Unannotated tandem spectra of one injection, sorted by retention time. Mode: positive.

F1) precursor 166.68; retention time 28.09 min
<peak mz="92.59" i="38"/>;<peak mz="110.72" i="42"/>;<peak mz="120.75" i="36"/>;<peak mz="122.83" i="35"/>;<peak mz="134.51" i="30"/>;<peak mz="136.64" i="55"/>
<peak mz="138.96" i="86"/>;<peak mz="147.95" i="126"/>;<peak mz="148.73" i="1000"/>;<peak mz="152.85" i="174"/>;<peak mz="162.75" i="51"/>;<peak mz="164.85" i="57"/>
<peak mz="166.82" i="714"/>

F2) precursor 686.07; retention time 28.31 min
<peak mz="226.67" i="23"/>;<peak mz="284.35" i="37"/>;<peak mz="296.47" i="20"/>;<peak mz="298.38" i="79"/>;<peak mz="354.78" i="122"/>;<peak mz="355.74" i="36"/>
<peak mz="356.61" i="65"/>;<peak mz="357.30" i="33"/>;<peak mz="358.37" i="86"/>;<peak mz="359.48" i="89"/>;<peak mz="360.39" i="137"/>;<peak mz="372.61" i="60"/>
<peak mz="374.81" i="34"/>;<peak mz="428.73" i="229"/>;<peak mz="429.82" i="398"/>;<peak mz="430.75" i="1000"/>;<peak mz="446.48" i="58"/>;<peak mz="667.64" i="29"/>
<peak mz="685.80" i="345"/>

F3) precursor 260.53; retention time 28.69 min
<peak mz="97.96" i="42"/>;<peak mz="182.74" i="83"/>;<peak mz="183.91" i="151"/>;<peak mz="184.59" i="40"/>;<peak mz="186.06" i="133"/>;<peak mz="188.92" i="30"/>
<peak mz="199.33" i="79"/>;<peak mz="212.86" i="80"/>;<peak mz="226.15" i="30"/>;<peak mz="229.55" i="235"/>;<peak mz="232.69" i="60"/>;<peak mz="241.68" i="27"/>
<peak mz="242.81" i="1000"/>;<peak mz="243.62" i="89"/>;<peak mz="260.69" i="913"/>

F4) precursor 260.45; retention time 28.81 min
<peak mz="124.73" i="85"/>;<peak mz="125.96" i="81"/>;<peak mz="160.44" i="243"/>;<peak mz="168.46" i="82"/>;<peak mz="169.07" i="52"/>;<peak mz="183.95" i="315"/>
<peak mz="196.42" i="68"/>;<peak mz="224.67" i="694"/>;<peak mz="227.82" i="88"/>;<peak mz="228.68" i="135"/>;<peak mz="239.78" i="258"/>;<peak mz="242.58" i="1000"/>

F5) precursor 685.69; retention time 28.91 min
<peak mz="238.39" i="45"/>;<peak mz="342.12" i="34"/>;<peak mz="354.44" i="24"/>;<peak mz="355.72" i="54"/>;<peak mz="358.13" i="156"/>;<peak mz="359.31" i="89"/>
<peak mz="360.23" i="64"/>;<peak mz="374.02" i="46"/>;<peak mz="428.72" i="445"/>;<peak mz="429.73" i="1000"/>;<peak mz="430.66" i="535"/>;<peak mz="444.26" i="24"/>
<peak mz="445.68" i="29"/>;<peak mz="651.12" i="36"/>;<peak mz="651.72" i="28"/>;<peak mz="667.22" i="46"/>;<peak mz="684.06" i="31"/>;<peak mz="685.83" i="28"/>

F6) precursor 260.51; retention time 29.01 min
<peak mz="85.73" i="121"/>;<peak mz="98.62" i="188"/>;<peak mz="135.88" i="146"/>;<peak mz="141.53" i="48"/>;<peak mz="181.92" i="111"/>;<peak mz="182.96" i="92"/>
<peak mz="200.38" i="384"/>;<peak mz="204.59" i="54"/>;<peak mz="214.69" i="146"/>;<peak mz="218.24" i="148"/>;<peak mz="224.80" i="107"/>;<peak mz="233.01" i="150"/>
<peak mz="242.44" i="1000"/>;<peak mz="243.75" i="274"/>

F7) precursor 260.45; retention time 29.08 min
<peak mz="154.05" i="136"/>;<peak mz="154.80" i="70"/>;<peak mz="168.51" i="77"/>;<peak mz="175.53" i="33"/>;<peak mz="182.88" i="108"/>;<peak mz="184.73" i="139"/>
<peak mz="196.75" i="73"/>;<peak mz="198.63" i="78"/>;<peak mz="199.70" i="26"/>;<peak mz="212.78" i="158"/>;<peak mz="213.76" i="22"/>;<peak mz="224.93" i="32"/>
<peak mz="232.68" i="142"/>;<peak mz="241.08" i="45"/>;<peak mz="242.69" i="1000"/>

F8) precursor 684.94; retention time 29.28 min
<peak mz="284.66" i="49"/>;<peak mz="354.49" i="78"/>;<peak mz="355.66" i="62"/>;<peak mz="357.83" i="74"/>;<peak mz="358.60" i="60"/>;<peak mz="359.39" i="124"/>
<peak mz="428.81" i="1000"/>;<peak mz="429.70" i="570"/>;<peak mz="650.63" i="31"/>;<peak mz="683.21" i="111"/>;<peak mz="684.80" i="249"/>

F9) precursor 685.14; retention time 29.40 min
<peak mz="269.51" i="31"/>;<peak mz="284.54" i="42"/>;<peak mz="285.54" i="24"/>;<peak mz="298.28" i="36"/>;<peak mz="299.05" i="66"/>;<peak mz="312.44" i="32"/>
<peak mz="340.56" i="31"/>;<peak mz="341.79" i="41"/>;<peak mz="355.43" i="39"/>;<peak mz="358.22" i="451"/>;<peak mz="359.40" i="218"/>;<peak mz="371.54" i="37"/>
<peak mz="415.65" i="26"/>;<peak mz="428.75" i="765"/>;<peak mz="429.76" i="1000"/>;<peak mz="445.59" i="63"/>;<peak mz="461.51" i="93"/>;<peak mz="596.95" i="43"/>
<peak mz="682.94" i="35"/>;<peak mz="683.63" i="136"/>;<peak mz="684.75" i="749"/>

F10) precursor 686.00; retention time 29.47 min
<peak mz="224.63" i="56"/>;<peak mz="238.75" i="31"/>;<peak mz="282.98" i="21"/>;<peak mz="284.40" i="35"/>;<peak mz="285.84" i="34"/>;<peak mz="354.73" i="174"/>
<peak mz="356.02" i="34"/>;<peak mz="356.73" i="26"/>;<peak mz="358.31" i="112"/>;<peak mz="359.47" i="60"/>;<peak mz="360.47" i="104"/>;<peak mz="374.40" i="28"/>
<peak mz="428.71" i="653"/>;<peak mz="429.70" i="278"/>;<peak mz="430.78" i="1000"/>;<peak mz="447.43" i="24"/>;<peak mz="667.12" i="71"/>;<peak mz="668.93" i="25"/>
<peak mz="683.44" i="22"/>;<peak mz="684.04" i="45"/>;<peak mz="685.79" i="305"/>

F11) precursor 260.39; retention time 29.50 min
<peak mz="73.48" i="102"/>;<peak mz="98.62" i="58"/>;<peak mz="136.17" i="28"/>;<peak mz="168.66" i="45"/>;<peak mz="182.96" i="73"/>;<peak mz="184.75" i="69"/>
<peak mz="186.92" i="57"/>;<peak mz="196.52" i="23"/>;<peak mz="200.28" i="101"/>;<peak mz="218.61" i="113"/>;<peak mz="224.98" i="59"/>;<peak mz="227.39" i="25"/>
<peak mz="232.95" i="59"/>;<peak mz="241.30" i="288"/>;<peak mz="242.62" i="1000"/>;<peak mz="243.48" i="25"/>

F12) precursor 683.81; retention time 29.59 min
<peak mz="266.70" i="35"/>;<peak mz="342.45" i="33"/>;<peak mz="354.69" i="139"/>;<peak mz="356.57" i="22"/>;<peak mz="357.74" i="49"/>;<peak mz="358.39" i="94"/>
<peak mz="428.73" i="1000"/>;<peak mz="444.77" i="38"/>;<peak mz="446.04" i="21"/>;<peak mz="683.70" i="109"/>

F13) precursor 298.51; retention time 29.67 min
<peak mz="172.30" i="1000"/>;<peak mz="213.54" i="391"/>;<peak mz="238.86" i="443"/>;<peak mz="239.95" i="187"/>;<peak mz="255.13" i="343"/>;<peak mz="262.79" i="326"/>
<peak mz="269.56" i="247"/>;<peak mz="280.69" i="916"/>;<peak mz="281.98" i="417"/>

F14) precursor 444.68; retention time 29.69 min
<peak mz="304.83" i="105"/>;<peak mz="317.70" i="28"/>;<peak mz="358.38" i="221"/>;<peak mz="372.73" i="83"/>;<peak mz="428.71" i="1000"/>

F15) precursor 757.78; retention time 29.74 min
<peak mz="238.28" i="24"/>;<peak mz="266.83" i="63"/>;<peak mz="280.79" i="141"/>;<peak mz="281.86" i="48"/>;<peak mz="282.51" i="49"/>;<peak mz="284.56" i="29"/>
<peak mz="298.43" i="1000"/>;<peak mz="311.91" i="20"/>;<peak mz="329.70" i="20"/>;<peak mz="340.90" i="23"/>;<peak mz="342.29" i="33"/>;<peak mz="354.81" i="87"/>
<peak mz="358.37" i="326"/>;<peak mz="414.82" i="83"/>;<peak mz="428.74" i="460"/>;<peak mz="474.56" i="22"/>;<peak mz="502.61" i="608"/>;<peak mz="520.24" i="25"/>

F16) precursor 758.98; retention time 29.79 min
<peak mz="266.83" i="60"/>;<peak mz="280.89" i="157"/>;<peak mz="282.07" i="177"/>;<peak mz="283.19" i="53"/>;<peak mz="284.50" i="33"/>;<peak mz="294.83" i="29"/>
<peak mz="298.49" i="1000"/>;<peak mz="299.53" i="235"/>;<peak mz="354.77" i="63"/>;<peak mz="358.41" i="230"/>;<peak mz="359.43" i="130"/>;<peak mz="414.69" i="32"/>
<peak mz="415.72" i="26"/>;<peak mz="428.74" i="450"/>;<peak mz="429.70" i="115"/>;<peak mz="502.72" i="881"/>;<peak mz="503.74" i="376"/>;<peak mz="518.67" i="56"/>
<peak mz="529.80" i="22"/>;<peak mz="740.43" i="141"/>;<peak mz="757.20" i="72"/>;<peak mz="758.89" i="159"/>

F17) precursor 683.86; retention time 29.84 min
<peak mz="266.63" i="43"/>;<peak mz="268.76" i="93"/>;<peak mz="284.64" i="30"/>;<peak mz="298.41" i="60"/>;<peak mz="354.66" i="88"/>;<peak mz="358.35" i="285"/>
<peak mz="372.15" i="21"/>;<peak mz="428.74" i="1000"/>;<peak mz="446.12" i="27"/>;<peak mz="650.79" i="23"/>;<peak mz="683.81" i="158"/>

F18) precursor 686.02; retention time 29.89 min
<peak mz="225.79" i="21"/>;<peak mz="270.84" i="35"/>;<peak mz="285.52" i="56"/>;<peak mz="297.03" i="34"/>;<peak mz="298.70" i="32"/>;<peak mz="316.22" i="28"/>
<peak mz="342.70" i="64"/>;<peak mz="345.71" i="96"/>;<peak mz="355.75" i="53"/>;<peak mz="356.86" i="62"/>;<peak mz="358.29" i="152"/>;<peak mz="359.83" i="208"/>
<peak mz="360.52" i="153"/>;<peak mz="369.75" i="27"/>;<peak mz="372.90" i="44"/>;<peak mz="428.16" i="24"/>;<peak mz="428.79" i="828"/>;<peak mz="429.78" i="565"/>
<peak mz="430.74" i="1000"/>;<peak mz="444.89" i="52"/>;<peak mz="446.31" i="36"/>;<peak mz="462.61" i="35"/>;<peak mz="489.52" i="29"/>;<peak mz="685.82" i="284"/>

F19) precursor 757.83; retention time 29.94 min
<peak mz="240.88" i="30"/>;<peak mz="264.82" i="30"/>;<peak mz="268.92" i="25"/>;<peak mz="280.76" i="123"/>;<peak mz="282.49" i="64"/>;<peak mz="297.57" i="70"/>
<peak mz="298.45" i="1000"/>;<peak mz="312.56" i="22"/>;<peak mz="342.49" i="27"/>;<peak mz="354.87" i="42"/>;<peak mz="357.65" i="90"/>;<peak mz="358.44" i="384"/>
<peak mz="414.75" i="50"/>;<peak mz="428.71" i="496"/>;<peak mz="502.10" i="57"/>;<peak mz="502.71" i="709"/>;<peak mz="740.60" i="32"/>;<peak mz="757.81" i="112"/>

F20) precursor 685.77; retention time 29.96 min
<peak mz="238.21" i="54"/>;<peak mz="268.79" i="46"/>;<peak mz="281.96" i="27"/>;<peak mz="284.71" i="80"/>;<peak mz="294.71" i="27"/>;<peak mz="298.72" i="145"/>
<peak mz="325.31" i="38"/>;<peak mz="354.45" i="179"/>;<peak mz="355.73" i="225"/>;<peak mz="356.74" i="84"/>;<peak mz="357.82" i="208"/>;<peak mz="358.71" i="176"/>
<peak mz="359.35" i="94"/>;<peak mz="360.40" i="129"/>;<peak mz="372.69" i="46"/>;<peak mz="428.67" i="876"/>;<peak mz="429.73" i="966"/>;<peak mz="430.68" i="1000"/>
<peak mz="445.50" i="91"/>;<peak mz="446.59" i="66"/>;<peak mz="652.81" i="35"/>;<peak mz="667.29" i="129"/>;<peak mz="668.27" i="27"/>;<peak mz="684.04" i="51"/>

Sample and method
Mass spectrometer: LCQ Advantage
Study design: Pseudomonas aeruginosa PA14 was grown with or without the bile acid taurolithocholic acid (TLCA) to see how it alters specialized metabolism. Extracts were separated into fractions A-G and analysed by tandem MS, with media-only and media plus TLCA controls.
Run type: medium control
Treatment: untreated
Title: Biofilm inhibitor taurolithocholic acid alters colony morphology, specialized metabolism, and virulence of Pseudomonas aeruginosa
